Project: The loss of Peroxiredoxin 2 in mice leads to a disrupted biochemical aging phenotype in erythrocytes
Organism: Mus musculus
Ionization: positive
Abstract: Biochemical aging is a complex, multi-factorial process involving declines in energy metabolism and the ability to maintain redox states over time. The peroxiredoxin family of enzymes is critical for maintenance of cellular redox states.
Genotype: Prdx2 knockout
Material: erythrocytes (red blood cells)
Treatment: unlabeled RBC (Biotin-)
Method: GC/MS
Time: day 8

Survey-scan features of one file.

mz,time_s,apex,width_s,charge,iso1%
205.9,958,1.5e5,3,-,-
279.7,959,9.7e4,2,-,-
356.0,959,7.9e4,2,-,-
69.0,960,7.3e4,2,-,-
190.3,960,1.0e5,5,-,-
119.1,960,9.6e4,2,-,-
325.0,960,2.2e5,2,-,-
95.1,960,1.0e5,2,-,-
204.1,961,8.0e4,3,-,-
295.1,961,7.8e4,4,-,-
131.1,961,7.1e4,3,-,-
72.5,961,2.5e5,2,-,-
117.0,961,9.3e4,3,-,-
265.1,962,1.5e5,3,-,-
95.4,962,1.2e5,3,-,-
280.1,962,1.1e5,6,-,-
59.1,963,1.1e5,3,-,-
194.1,963,7.7e4,2,-,-
219.2,963,7.1e4,3,-,-
134.1,963,8.7e4,4,-,-
205.4,964,1.8e5,5,-,-
135.1,964,1.1e5,4,-,-
204.3,964,7.7e4,8,-,-
145.1,964,7.7e4,2,-,-
401.1,964,7.5e4,1,1,39
195.2,964,8.5e4,2,-,-
165.1,964,7.8e4,2,-,-
197.1,964,7.0e4,3,-,-
265.1,965,1.4e5,2,-,-
132.3,965,1.0e5,2,-,-
89.0,965,7.8e4,2,-,-
203.8,965,7.2e4,2,-,-
97.0,966,8.2e4,6,-,-
503.0,966,7.5e4,1,-,-
72.3,966,1.3e5,2,-,-
221.4,966,7.8e4,3,-,-
132.7,967,1.6e5,2,-,-
119.1,967,8.8e4,2,-,-
431.2,968,7.5e4,3,-,-
223.1,968,8.3e4,2,-,-
